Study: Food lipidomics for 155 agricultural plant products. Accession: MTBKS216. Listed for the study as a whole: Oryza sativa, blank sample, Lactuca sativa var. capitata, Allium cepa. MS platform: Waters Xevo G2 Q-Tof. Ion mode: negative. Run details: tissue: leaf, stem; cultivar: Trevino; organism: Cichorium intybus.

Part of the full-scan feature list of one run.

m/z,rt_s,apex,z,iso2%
849.591,404,2.9e2,-,-
869.606,404,1.7e2,-,-
848.598,404,6.9e2,-,-
1445.935,404,4.5e2,-,-
195.808,404,2.9e2,-,-
115.920,404,2.3e2,-,-
793.425,404,2.0e2,-,-
142.883,404,2.0e2,-,-
159.975,404,2.0e2,-,-
937.530,405,4.0e2,-,-
159.979,405,2.0e2,-,-
603.574,405,2.0e2,-,-
106.040,405,6.5e2,-,-
871.624,405,5.0e2,-,-
1009.778,405,4.0e2,-,-
673.483,405,2.7e2,-,-
699.498,405,2.0e2,-,-
938.526,406,3.4e2,-,-
1466.935,406,1.8e2,-,-
842.589,406,2.6e2,-,-
320.717,406,2.5e2,-,-
533.497,406,5.6e2,-,-
694.452,406,4.4e2,-,-
952.527,406,3.6e2,-,-
721.467,406,1.8e2,-,-
133.041,406,4.6e2,-,-
123.053,406,1.7e2,-,-
868.614,407,3.4e2,-,-
322.712,407,2.4e2,-,-
609.489,407,2.4e2,-,-
824.541,407,2.0e2,-,-
201.959,407,1.6e2,-,-
615.535,407,1.5e2,-,-
245.946,407,3.3e2,-,-
134.895,407,1.9e2,-,-
672.464,408,5.9e2,-,-
938.543,408,5.1e2,-,-
951.519,408,4.2e2,-,-
899.687,408,1.7e2,-,-
109.041,408,6.5e2,-,-
1035.787,408,4.9e2,-,-
533.486,408,4.3e2,-,-
1441.927,408,3.6e2,-,-
802.573,408,2.2e2,-,-
245.952,408,2.2e2,-,-
130.042,408,5.6e2,-,-
561.527,408,5.2e2,-,-
144.887,408,5.1e2,-,-
137.032,408,2.3e2,-,-
697.476,409,7.1e2,1,-
793.435,409,3.1e2,-,-
1005.768,409,1.5e2,-,-
1131.752,409,2.6e2,-,-
142.881,409,2.0e2,-,-
195.810,409,1.7e2,-,-
856.685,409,1.6e2,-,-
883.630,410,2.6e2,-,-
144.881,411,3.8e2,-,-
1059.805,412,3.0e2,-,-
485.284,412,1.8e2,-,-
696.471,413,7.3e2,-,-
643.562,413,5.1e2,-,-
951.499,413,1.8e2,-,-
195.813,413,3.9e2,-,-
784.708,413,2.0e2,-,-
136.054,414,3.8e2,-,-
197.804,414,3.7e2,-,-
187.941,414,2.5e2,-,-
320.711,414,2.1e2,-,-
848.715,414,1.6e2,-,-
783.692,414,4.1e2,-,-
908.693,414,3.6e2,-,-
767.706,414,2.9e2,-,-
766.690,414,5.8e2,-,-
795.417,414,2.4e2,-,-
517.460,414,1.7e2,-,-
691.436,414,4.0e2,-,-
137.012,414,3.2e2,-,-
1061.812,414,2.3e2,-,-
916.693,414,2.0e2,1,-
136.047,414,1.7e2,-,-
697.474,415,4.5e2,-,-
547.504,415,4.2e2,-,-
605.591,415,3.1e2,-,-
322.715,415,2.7e2,-,-
833.526,415,2.8e2,-,-
608.477,415,2.2e2,-,-
672.465,415,6.1e2,-,-
951.521,415,2.8e2,-,-
1034.773,415,2.3e2,-,-
127.051,415,2.1e2,-,-
148.049,415,1.6e2,-,-
109.039,416,5.3e2,-,-
791.410,416,3.2e2,-,-
159.977,416,2.6e2,-,-
231.930,416,2.4e2,-,-
909.702,416,2.2e2,-,-
124.050,416,2.2e2,-,-
106.040,416,1.8e2,-,-
871.627,416,5.6e2,-,-
